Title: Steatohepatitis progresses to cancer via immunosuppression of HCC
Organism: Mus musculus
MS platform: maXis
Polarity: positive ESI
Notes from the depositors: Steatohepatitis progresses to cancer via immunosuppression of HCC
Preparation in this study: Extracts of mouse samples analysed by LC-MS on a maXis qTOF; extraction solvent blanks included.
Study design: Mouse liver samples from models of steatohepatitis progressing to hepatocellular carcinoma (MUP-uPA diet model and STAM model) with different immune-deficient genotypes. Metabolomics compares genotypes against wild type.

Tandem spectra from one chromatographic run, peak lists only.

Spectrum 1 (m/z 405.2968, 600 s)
{"peak_list": {"109.103": 2, "171.138": 20, "172.142": 4, "265.251": 4, "266.242": 2, "273.064": 2, "339.289": 2, "376.764": 2, "385.271": 3, "405.297": 100}}

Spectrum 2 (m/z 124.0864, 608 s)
{"peak_list": {"123.094": 27, "123.312": 7, "124.039": 100, "124.086": 79}}

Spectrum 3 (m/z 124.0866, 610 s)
{"peak_list": {"115.964": 2, "124.086": 100}}

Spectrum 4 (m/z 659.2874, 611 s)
{"peak_list": {"217.118": 3, "339.285": 78, "340.288": 33, "341.290": 5, "347.252": 3, "639.307": 4, "656.437": 2, "656.467": 2, "657.472": 4, "659.287": 100}}

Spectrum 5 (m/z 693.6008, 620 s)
{"peak_list": {"339.287": 3, "351.286": 100, "352.288": 25, "353.295": 2, "363.285": 14, "364.290": 5, "365.301": 59, "366.304": 10, "379.280": 4, "691.508": 4}}

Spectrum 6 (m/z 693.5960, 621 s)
{"peak_list": {"339.287": 6, "351.285": 100, "352.289": 24, "363.288": 16, "364.288": 4, "365.300": 46, "366.306": 10, "379.282": 8, "381.301": 4, "691.468": 3}}

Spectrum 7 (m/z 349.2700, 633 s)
{"peak_list": {"127.110": 1, "135.082": 2, "165.123": 1, "171.115": 2, "177.130": 1, "287.234": 1, "305.245": 4, "310.312": 2, "347.252": 4, "349.268": 100}}

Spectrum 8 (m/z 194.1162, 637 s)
{"peak_list": {"134.096": 8, "135.045": 29, "194.113": 100}}

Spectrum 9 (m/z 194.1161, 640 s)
{"peak_list": {"120.047": 8, "133.063": 8, "135.045": 17, "135.091": 6, "152.944": 6, "177.162": 4, "179.981": 9, "190.983": 7, "194.114": 100}}

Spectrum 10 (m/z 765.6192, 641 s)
{"peak_list": {"101.073": 4, "133.101": 3, "184.071": 3, "381.243": 3, "381.297": 35, "382.305": 8, "407.226": 2, "407.311": 100, "408.316": 22, "409.312": 8}}

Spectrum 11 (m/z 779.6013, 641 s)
{"peak_list": {"184.070": 4, "381.294": 17, "382.301": 6, "408.315": 4, "421.293": 100, "422.294": 21, "423.343": 28, "424.347": 3, "777.505": 3, "777.537": 3}}

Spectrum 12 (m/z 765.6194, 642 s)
{"peak_list": {"101.071": 3, "381.296": 28, "382.301": 7, "407.311": 100, "408.315": 23, "409.317": 2, "763.494": 3}}

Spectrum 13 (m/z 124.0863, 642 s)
{"peak_list": {"77.022": 4, "124.086": 100}}

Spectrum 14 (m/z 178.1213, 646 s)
{"peak_list": {"119.054": 8, "178.123": 100}}

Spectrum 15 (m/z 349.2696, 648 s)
{"peak_list": {"137.133": 12, "141.128": 10, "165.053": 7, "207.034": 10, "247.039": 8, "249.260": 10, "309.276": 16, "347.183": 14, "347.304": 21, "349.269": 100}}

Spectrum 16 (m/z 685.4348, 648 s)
{"peak_list": {"86.098": 7, "125.072": 10, "159.090": 8, "187.086": 7, "215.139": 16, "611.347": 9, "617.675": 7, "683.074": 11, "683.446": 7, "685.436": 100}}

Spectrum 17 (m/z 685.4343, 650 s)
{"peak_list": {"86.095": 6, "187.141": 5, "215.135": 8, "299.264": 3, "611.360": 8, "617.347": 5, "682.467": 6, "683.444": 7, "683.488": 14, "685.434": 100}}

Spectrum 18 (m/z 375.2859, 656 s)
{"peak_list": {"119.082": 12, "134.096": 12, "151.112": 8, "253.145": 10, "256.164": 6, "332.290": 8, "357.289": 9, "364.730": 9, "373.235": 7, "375.283": 100}}

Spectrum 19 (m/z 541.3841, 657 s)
{"peak_list": {"163.072": 9, "165.058": 10, "257.124": 8, "262.153": 9, "343.252": 13, "521.414": 9, "538.418": 9, "539.340": 24, "539.376": 32, "541.388": 100}}

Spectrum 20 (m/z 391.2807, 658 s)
{"peak_list": {"75.043": 8, "106.067": 12, "127.149": 7, "174.988": 8, "300.065": 8, "335.205": 10, "353.199": 11, "389.227": 8, "389.388": 7, "391.276": 100}}

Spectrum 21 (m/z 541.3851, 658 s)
{"peak_list": {"191.104": 4, "219.138": 4, "290.183": 7, "525.416": 4, "538.389": 7, "538.429": 5, "539.241": 4, "539.367": 20, "539.438": 5, "541.385": 100}}

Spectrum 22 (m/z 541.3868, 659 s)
{"peak_list": {"82.001": 7, "86.098": 4, "191.102": 7, "233.144": 4, "234.086": 8, "262.152": 5, "318.215": 5, "482.305": 4, "539.365": 18, "541.386": 100}}

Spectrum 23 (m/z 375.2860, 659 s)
{"peak_list": {"131.100": 10, "166.977": 8, "189.170": 9, "235.046": 14, "319.690": 8, "339.281": 9, "373.268": 15, "373.305": 9, "373.382": 15, "375.283": 100}}

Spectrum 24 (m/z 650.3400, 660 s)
{"peak_list": {"186.074": 56, "204.084": 34, "264.266": 70, "278.999": 35, "314.994": 18, "366.136": 67, "381.033": 19, "647.444": 29, "648.489": 18, "650.342": 100}}

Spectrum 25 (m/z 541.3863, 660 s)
{"peak_list": {"113.096": 5, "161.131": 8, "262.152": 10, "499.285": 6, "503.417": 8, "538.430": 8, "539.327": 9, "539.364": 15, "539.429": 6, "541.389": 100}}

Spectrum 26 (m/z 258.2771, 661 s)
{"peak_list": {"85.102": 8, "86.101": 5, "174.902": 5, "174.965": 5, "213.117": 6, "229.144": 5, "241.082": 6, "258.275": 100}}

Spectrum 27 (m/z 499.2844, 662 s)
{"peak_list": {"156.087": 3, "201.162": 3, "203.098": 3, "292.225": 3, "443.221": 5, "444.221": 6, "496.339": 4, "496.569": 4, "497.405": 4, "499.282": 100}}

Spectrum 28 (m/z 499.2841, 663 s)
{"peak_list": {"155.007": 4, "193.089": 3, "202.098": 3, "262.935": 3, "461.388": 4, "481.378": 3, "496.411": 3, "497.340": 4, "497.464": 3, "499.283": 100}}

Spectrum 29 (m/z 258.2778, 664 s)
{"peak_list": {"81.066": 5, "90.014": 9, "123.975": 7, "124.092": 8, "126.055": 5, "212.108": 5, "213.103": 6, "215.992": 5, "240.265": 5, "258.277": 100}}

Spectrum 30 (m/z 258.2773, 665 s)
{"peak_list": {"116.045": 4, "140.003": 6, "166.055": 3, "216.117": 4, "230.092": 4, "239.091": 3, "242.176": 4, "254.915": 4, "258.277": 100}}

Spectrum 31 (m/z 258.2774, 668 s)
{"peak_list": {"170.987": 5, "175.069": 5, "202.107": 5, "216.102": 6, "218.106": 6, "224.099": 3, "240.258": 4, "250.108": 5, "258.276": 100}}

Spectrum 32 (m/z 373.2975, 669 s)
{"peak_list": {"93.059": 22, "150.994": 21, "166.989": 21, "191.024": 25, "217.108": 16, "220.992": 15, "247.061": 16, "355.273": 17, "360.750": 18, "373.293": 100}}

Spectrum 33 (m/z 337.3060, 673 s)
{"peak_list": {"124.078": 5, "177.131": 5, "191.149": 6, "284.012": 5, "298.309": 100, "299.320": 7, "317.291": 11, "318.305": 6, "335.299": 14, "337.303": 25}}

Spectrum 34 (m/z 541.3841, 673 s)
{"peak_list": {"151.073": 3, "163.070": 5, "184.071": 3, "217.084": 3, "255.173": 3, "262.153": 8, "307.264": 3, "539.304": 4, "539.367": 10, "541.384": 100}}

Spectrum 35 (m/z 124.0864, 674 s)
{"peak_list": {"81.071": 4, "124.088": 100}}

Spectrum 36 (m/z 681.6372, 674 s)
{"peak_list": {"337.308": 4, "364.312": 4, "365.305": 4, "367.317": 100, "368.320": 26, "369.318": 3, "538.521": 6, "539.522": 3, "663.451": 4, "679.418": 4}}

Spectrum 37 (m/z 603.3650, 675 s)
{"peak_list": {"257.155": 4, "600.397": 4, "600.428": 4, "600.472": 11, "600.527": 5, "601.356": 3, "601.404": 11, "601.440": 7, "601.484": 11, "603.363": 100}}

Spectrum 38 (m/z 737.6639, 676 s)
{"peak_list": {"184.072": 10, "367.317": 45, "368.319": 7, "369.318": 3, "393.331": 100, "394.336": 29, "395.339": 4, "734.496": 4, "734.567": 6, "735.516": 3}}

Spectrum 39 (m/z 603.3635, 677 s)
{"peak_list": {"133.101": 13, "149.108": 6, "586.493": 5, "600.428": 17, "600.469": 27, "601.335": 8, "601.391": 14, "601.431": 13, "601.470": 19, "603.365": 100}}

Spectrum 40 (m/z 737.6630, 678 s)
{"peak_list": {"184.071": 5, "367.317": 37, "368.322": 4, "391.323": 2, "392.308": 2, "393.332": 100, "394.338": 26, "395.337": 3, "423.310": 2, "735.523": 2}}

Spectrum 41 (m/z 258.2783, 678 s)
{"peak_list": {"85.102": 4, "129.089": 4, "188.126": 4, "189.146": 3, "212.108": 4, "229.219": 25, "230.213": 3, "247.231": 8, "255.109": 3, "258.278": 100}}

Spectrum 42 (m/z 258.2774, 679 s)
{"peak_list": {"95.080": 6, "104.078": 5, "145.090": 6, "204.139": 5, "211.100": 5, "223.097": 7, "229.213": 18, "230.211": 6, "240.079": 5, "258.278": 100}}

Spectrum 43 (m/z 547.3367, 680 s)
{"peak_list": {"194.112": 3, "220.083": 4, "251.191": 4, "278.957": 3, "305.218": 3, "519.373": 3, "527.408": 14, "544.400": 18, "545.411": 32, "547.340": 100}}

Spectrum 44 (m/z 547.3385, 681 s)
{"peak_list": {"142.939": 4, "263.231": 4, "367.209": 4, "527.401": 7, "528.399": 4, "543.402": 5, "544.332": 3, "544.404": 20, "545.414": 57, "547.338": 100}}

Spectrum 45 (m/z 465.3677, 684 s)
{"peak_list": {"189.056": 5, "199.060": 6, "323.244": 7, "339.282": 5, "344.166": 5, "403.350": 4, "432.101": 5, "460.860": 8, "463.349": 9, "465.369": 100}}

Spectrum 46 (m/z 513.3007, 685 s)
{"peak_list": {"142.940": 18, "160.949": 2, "202.092": 4, "232.069": 4, "369.342": 3, "457.235": 5, "458.239": 3, "511.266": 3, "511.400": 2, "513.302": 100}}

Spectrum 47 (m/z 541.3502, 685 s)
{"peak_list": {"175.078": 4, "234.083": 15, "235.087": 3, "264.264": 4, "282.279": 10, "300.286": 8, "416.339": 3, "538.319": 6, "539.376": 4, "541.349": 100}}

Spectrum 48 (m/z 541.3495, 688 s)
{"peak_list": {"175.076": 3, "234.084": 17, "235.093": 5, "237.111": 2, "282.281": 7, "283.275": 3, "300.290": 6, "416.348": 3, "539.390": 5, "541.352": 100}}

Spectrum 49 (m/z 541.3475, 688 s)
{"peak_list": {"175.072": 3, "234.084": 32, "235.092": 3, "265.223": 3, "284.290": 3, "300.293": 9, "330.253": 3, "539.308": 3, "539.416": 4, "541.350": 100}}

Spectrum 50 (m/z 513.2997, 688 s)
{"peak_list": {"109.102": 4, "111.041": 4, "131.089": 4, "142.938": 53, "144.933": 4, "335.102": 4, "401.262": 4, "510.313": 5, "511.278": 16, "513.303": 100}}

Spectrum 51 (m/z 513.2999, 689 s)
{"peak_list": {"142.937": 96, "160.949": 9, "205.207": 5, "234.083": 5, "352.240": 5, "355.376": 5, "428.393": 6, "511.281": 8, "511.381": 6, "513.298": 100}}

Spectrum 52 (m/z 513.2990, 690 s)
{"peak_list": {"142.937": 100, "144.937": 4, "160.951": 4, "171.114": 4, "206.076": 3, "457.236": 6, "499.360": 3, "511.281": 35, "511.351": 7, "513.300": 95}}

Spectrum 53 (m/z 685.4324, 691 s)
{"peak_list": {"233.175": 6, "297.226": 6, "345.205": 5, "508.464": 5, "527.486": 6, "539.276": 4, "617.327": 4, "683.386": 6, "683.492": 6, "685.438": 100}}

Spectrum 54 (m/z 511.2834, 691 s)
{"peak_list": {"142.937": 100, "144.931": 6, "160.947": 9, "343.307": 5, "504.274": 5, "508.582": 15, "509.326": 6, "509.357": 6, "509.578": 9, "511.284": 24}}

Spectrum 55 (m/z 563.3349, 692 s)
{"peak_list": {"151.021": 4, "157.060": 4, "252.267": 6, "413.307": 5, "543.476": 6, "544.467": 5, "560.481": 12, "561.407": 15, "561.492": 8, "563.336": 100}}

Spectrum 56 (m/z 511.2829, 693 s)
{"peak_list": {"142.938": 100, "143.938": 10, "144.933": 9, "203.077": 6, "443.808": 5, "508.357": 5, "508.573": 17, "509.343": 12, "509.577": 13, "511.278": 38}}

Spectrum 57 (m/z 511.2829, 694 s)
{"peak_list": {"138.049": 5, "142.937": 100, "149.088": 4, "160.947": 6, "175.143": 4, "230.164": 9, "261.217": 4, "508.549": 16, "508.580": 14, "511.290": 9}}

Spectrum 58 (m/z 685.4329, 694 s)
{"peak_list": {"148.006": 4, "166.130": 5, "197.080": 4, "229.045": 4, "277.214": 4, "399.346": 4, "665.477": 4, "682.954": 5, "683.520": 8, "685.434": 100}}

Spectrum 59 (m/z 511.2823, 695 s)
{"peak_list": {"142.938": 100, "143.935": 4, "144.932": 4, "160.947": 5, "167.079": 6, "475.696": 5, "508.331": 5, "508.572": 7, "509.349": 5, "511.283": 42}}

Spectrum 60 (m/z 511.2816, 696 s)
{"peak_list": {"142.938": 100, "317.059": 6, "338.321": 6, "339.285": 9, "349.300": 6, "458.348": 7, "467.271": 6, "508.551": 12, "509.369": 7, "511.281": 35}}

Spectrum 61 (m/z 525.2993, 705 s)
{"peak_list": {"133.066": 4, "202.093": 4, "245.231": 5, "468.231": 11, "469.226": 5, "470.237": 6, "522.599": 10, "523.368": 7, "523.596": 7, "525.298": 100}}

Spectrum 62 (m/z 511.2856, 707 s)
{"peak_list": {"131.085": 7, "142.938": 100, "160.951": 14, "475.381": 7, "508.365": 8, "508.516": 8, "508.578": 20, "509.342": 8, "509.566": 8, "511.280": 44}}

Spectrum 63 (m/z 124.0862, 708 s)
{"peak_list": {"84.046": 2, "124.087": 100}}

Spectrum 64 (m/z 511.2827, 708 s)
{"peak_list": {"142.938": 100, "143.935": 6, "440.343": 5, "463.376": 16, "495.386": 6, "508.547": 7, "508.577": 12, "509.555": 15, "509.593": 7, "511.280": 18}}

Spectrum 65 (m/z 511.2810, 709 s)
{"peak_list": {"142.937": 100, "160.951": 7, "348.336": 6, "463.223": 6, "463.378": 11, "464.374": 15, "495.382": 7, "508.542": 11, "508.585": 13, "511.288": 35}}

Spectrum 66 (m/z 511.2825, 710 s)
{"peak_list": {"127.071": 5, "142.938": 100, "144.926": 4, "160.949": 4, "268.069": 4, "463.377": 14, "508.542": 6, "508.582": 4, "509.544": 5, "511.283": 24}}

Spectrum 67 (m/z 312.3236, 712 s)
{"peak_list": {"164.150": 6, "172.209": 5, "191.177": 9, "231.073": 5, "235.934": 5, "267.144": 5, "272.288": 5, "297.277": 7, "310.309": 7, "312.324": 100}}

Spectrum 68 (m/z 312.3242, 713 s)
{"peak_list": {"191.182": 9, "195.985": 6, "231.123": 8, "254.138": 6, "255.217": 5, "295.210": 9, "310.313": 5, "312.322": 100}}

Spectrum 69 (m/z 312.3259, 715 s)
{"peak_list": {"139.986": 73, "196.857": 91, "212.109": 95, "215.128": 59, "256.192": 68, "267.031": 86, "294.320": 50, "310.262": 100, "310.305": 100}}

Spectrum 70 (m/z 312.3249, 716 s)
{"peak_list": {"96.092": 7, "121.071": 11, "154.998": 9, "186.041": 8, "273.127": 8, "274.142": 8, "303.168": 12, "310.181": 7, "310.308": 17, "312.325": 100}}

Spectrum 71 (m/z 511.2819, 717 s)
{"peak_list": {"121.097": 4, "127.081": 4, "142.938": 100, "144.934": 4, "223.108": 4, "279.232": 5, "317.279": 4, "509.314": 100, "509.567": 6, "511.280": 21}}

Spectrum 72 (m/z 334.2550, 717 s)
{"peak_list": {"81.070": 10, "95.087": 17, "106.065": 100, "107.068": 7, "157.013": 10, "191.139": 8, "223.119": 12, "241.271": 10, "332.329": 24, "334.258": 16}}

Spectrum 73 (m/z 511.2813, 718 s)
{"peak_list": {"97.100": 3, "142.903": 3, "142.937": 100, "160.948": 3, "475.442": 3, "508.548": 3, "508.578": 4, "509.159": 3, "509.314": 71, "511.279": 26}}

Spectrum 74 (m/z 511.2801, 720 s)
{"peak_list": {"142.938": 100, "143.940": 4, "144.935": 8, "160.947": 6, "217.943": 3, "339.289": 4, "508.584": 15, "509.315": 40, "509.575": 4, "511.280": 25}}

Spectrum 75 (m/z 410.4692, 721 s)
{"peak_list": {"81.073": 4, "82.072": 6, "106.065": 5, "109.102": 4, "173.009": 6, "271.243": 4, "287.031": 4, "333.278": 4, "382.268": 4, "410.469": 100}}

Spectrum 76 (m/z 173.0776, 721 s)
{"peak_list": {"120.077": 5, "130.060": 45, "131.037": 16, "145.074": 8, "170.094": 11, "173.076": 100}}

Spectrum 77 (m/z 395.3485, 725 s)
{"peak_list": {"81.070": 6, "145.077": 9, "145.109": 8, "165.000": 6, "213.160": 5, "264.142": 6, "375.373": 4, "392.846": 6, "393.218": 5, "395.347": 100}}

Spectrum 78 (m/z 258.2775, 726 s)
{"peak_list": {"158.997": 13, "176.080": 9, "182.947": 6, "190.996": 7, "193.015": 17, "212.107": 12, "239.997": 13, "258.278": 100}}

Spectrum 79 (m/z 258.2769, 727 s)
{"peak_list": {"85.101": 13, "99.119": 14, "131.965": 16, "135.070": 11, "168.980": 12, "184.110": 9, "185.100": 12, "212.840": 15, "219.046": 10, "258.277": 100}}

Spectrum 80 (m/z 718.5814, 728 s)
{"peak_list": {"184.071": 85, "264.269": 17, "282.276": 24, "300.289": 28, "318.302": 12, "538.514": 39, "539.516": 27, "556.528": 100, "557.528": 34, "558.545": 12}}

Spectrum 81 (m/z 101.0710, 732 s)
{"peak_list": {"89.006": 11, "101.070": 100}}

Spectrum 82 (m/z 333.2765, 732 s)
{"peak_list": {"91.053": 8, "95.019": 7, "100.076": 13, "123.040": 8, "216.113": 8, "241.272": 15, "263.196": 11, "331.169": 10, "331.194": 7, "333.272": 100}}

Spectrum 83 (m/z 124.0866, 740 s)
{"peak_list": {"83.063": 2, "124.087": 100}}

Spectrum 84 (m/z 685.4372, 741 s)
{"peak_list": {"161.131": 8, "184.072": 15, "217.145": 5, "412.280": 9, "430.297": 8, "547.480": 6, "639.999": 5, "682.484": 8, "683.520": 15, "685.434": 100}}

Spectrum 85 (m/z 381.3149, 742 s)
{"peak_list": {"97.065": 18, "171.116": 6, "173.096": 6, "178.028": 8, "209.138": 7, "242.164": 10, "245.221": 7, "340.349": 14, "379.280": 8, "381.313": 100}}

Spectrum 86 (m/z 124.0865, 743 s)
{"peak_list": {"83.059": 1, "124.086": 100}}

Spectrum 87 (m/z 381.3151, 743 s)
{"peak_list": {"97.066": 18, "133.102": 15, "147.081": 9, "181.101": 9, "199.996": 12, "228.147": 12, "245.229": 26, "268.185": 10, "379.282": 15, "381.314": 100}}

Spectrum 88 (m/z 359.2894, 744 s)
{"peak_list": {"93.069": 6, "191.111": 7, "217.031": 4, "247.225": 6, "293.903": 6, "320.327": 7, "323.246": 8, "325.329": 5, "354.418": 5, "359.293": 100}}

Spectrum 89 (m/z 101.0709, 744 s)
{"peak_list": {"85.066": 6, "101.071": 100}}

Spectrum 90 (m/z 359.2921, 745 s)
{"peak_list": {"123.115": 13, "175.992": 10, "179.002": 8, "189.161": 12, "239.108": 11, "275.198": 10, "320.314": 8, "341.319": 9, "342.046": 8, "359.290": 100}}

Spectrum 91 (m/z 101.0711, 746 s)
{"peak_list": {"98.007": 9, "101.071": 100}}

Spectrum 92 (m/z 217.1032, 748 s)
{"peak_list": {"122.059": 7, "133.103": 11, "187.095": 7, "217.102": 100}}

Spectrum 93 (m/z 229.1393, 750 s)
{"peak_list": {"119.975": 10, "149.073": 7, "162.052": 5, "173.105": 6, "196.101": 9, "229.140": 100}}

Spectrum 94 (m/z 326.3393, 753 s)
{"peak_list": {"153.127": 5, "220.849": 6, "226.152": 6, "252.908": 7, "261.883": 5, "263.122": 6, "282.312": 10, "284.914": 10, "324.317": 19, "326.342": 100}}

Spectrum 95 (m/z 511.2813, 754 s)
{"peak_list": {"135.965": 6, "142.937": 100, "151.150": 6, "160.947": 6, "321.154": 7, "361.105": 7, "508.539": 23, "508.584": 14, "509.375": 10, "509.572": 13}}

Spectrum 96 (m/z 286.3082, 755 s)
{"peak_list": {"85.104": 7, "86.106": 4, "99.116": 3, "233.891": 4, "243.879": 6, "254.043": 4, "261.890": 14, "279.897": 7, "284.295": 7, "286.309": 100}}

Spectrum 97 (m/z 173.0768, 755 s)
{"peak_list": {"81.602": 14, "91.424": 5, "173.077": 100}}

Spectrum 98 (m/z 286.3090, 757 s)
{"peak_list": {"85.104": 16, "115.963": 11, "146.829": 6, "216.122": 7, "216.202": 12, "218.923": 6, "220.875": 12, "245.142": 7, "263.888": 7, "286.308": 100}}

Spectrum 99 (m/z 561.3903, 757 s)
{"peak_list": {"103.128": 6, "157.104": 6, "252.110": 7, "253.119": 35, "254.126": 7, "542.467": 8, "559.379": 27, "559.474": 12, "559.519": 16, "561.397": 100}}

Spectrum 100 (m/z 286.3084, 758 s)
{"peak_list": {"116.970": 4, "210.879": 5, "228.894": 4, "243.878": 6, "245.867": 5, "257.247": 4, "261.897": 13, "263.889": 11, "279.901": 12, "286.309": 100}}

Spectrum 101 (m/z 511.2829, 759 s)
{"peak_list": {"142.938": 100, "155.174": 5, "244.177": 6, "256.259": 7, "369.361": 5, "508.545": 23, "508.585": 6, "509.419": 7, "509.548": 17, "511.282": 23}}

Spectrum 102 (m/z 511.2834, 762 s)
{"peak_list": {"142.937": 100, "144.934": 15, "508.433": 9, "508.535": 7, "508.583": 24, "509.288": 8, "509.377": 15, "509.408": 9, "509.535": 8, "511.284": 31}}

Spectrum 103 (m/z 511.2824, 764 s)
{"peak_list": {"93.072": 10, "95.086": 8, "142.939": 100, "189.163": 9, "228.229": 8, "333.314": 9, "508.460": 8, "508.539": 38, "509.391": 23, "511.279": 37}}

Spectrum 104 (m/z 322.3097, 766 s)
{"peak_list": {"163.108": 5, "265.129": 5, "322.309": 100}}

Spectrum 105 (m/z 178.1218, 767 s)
{"peak_list": {"96.082": 12, "119.047": 11, "136.086": 7, "144.982": 5, "151.071": 8, "178.120": 100}}

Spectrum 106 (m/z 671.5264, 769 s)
{"peak_list": {"327.726": 6, "346.245": 6, "364.255": 7, "668.455": 6, "668.492": 8, "669.400": 5, "669.503": 47, "669.955": 6, "670.009": 5, "671.520": 100}}

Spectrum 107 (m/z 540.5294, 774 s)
{"peak_list": {"239.251": 8, "250.252": 18, "282.276": 18, "283.274": 15, "286.275": 8, "300.288": 32, "301.296": 9, "522.488": 44, "524.506": 10, "540.534": 100}}

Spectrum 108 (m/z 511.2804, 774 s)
{"peak_list": {"125.129": 22, "142.936": 100, "144.934": 25, "256.262": 20, "271.788": 11, "492.474": 23, "508.581": 28, "509.480": 11, "509.553": 16, "511.284": 28}}

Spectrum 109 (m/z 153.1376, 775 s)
{"peak_list": {"111.056": 6, "112.072": 7, "125.091": 20, "126.068": 8, "153.136": 100}}

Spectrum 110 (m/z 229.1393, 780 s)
{"peak_list": {"118.973": 9, "128.842": 7, "162.998": 8, "163.963": 6, "184.886": 11, "189.111": 6, "192.108": 4, "229.138": 100}}

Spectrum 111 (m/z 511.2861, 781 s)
{"peak_list": {"142.937": 100, "237.238": 24, "264.268": 59, "413.262": 19, "492.465": 47, "493.482": 30, "494.492": 18, "508.554": 31, "509.384": 19, "511.289": 25}}

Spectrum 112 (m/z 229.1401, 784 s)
{"peak_list": {"119.966": 14, "173.103": 8, "184.886": 14, "190.899": 8, "199.096": 9, "229.138": 100}}

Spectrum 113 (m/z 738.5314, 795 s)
{"peak_list": {"126.022": 47, "208.059": 14, "337.252": 19, "355.263": 17, "462.267": 26, "480.274": 100, "481.282": 35, "498.282": 24, "499.279": 24, "599.497": 15}}

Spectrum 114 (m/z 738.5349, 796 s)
{"peak_list": {"126.022": 23, "191.137": 14, "337.254": 14, "355.262": 21, "356.267": 15, "462.265": 16, "480.276": 100, "481.281": 31, "482.275": 23, "498.292": 59}}

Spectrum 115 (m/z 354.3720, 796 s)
{"peak_list": {"97.104": 4, "115.085": 8, "117.962": 6, "125.097": 10, "163.146": 5, "284.285": 5, "337.260": 5, "352.237": 5, "352.355": 8, "354.369": 100}}

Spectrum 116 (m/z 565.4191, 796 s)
{"peak_list": {"252.267": 17, "258.158": 35, "264.266": 80, "265.259": 42, "282.276": 30, "330.253": 29, "544.510": 59, "545.504": 46, "562.498": 18, "565.424": 100}}

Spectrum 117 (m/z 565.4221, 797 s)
{"peak_list": {"173.094": 21, "258.160": 39, "264.267": 37, "265.258": 11, "282.279": 14, "330.249": 17, "405.370": 12, "544.510": 18, "545.511": 13, "565.422": 100}}

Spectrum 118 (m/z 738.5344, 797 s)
{"peak_list": {"126.022": 30, "319.243": 14, "337.249": 21, "356.270": 10, "462.268": 21, "480.275": 100, "481.277": 46, "498.292": 19, "499.293": 10, "599.502": 9}}
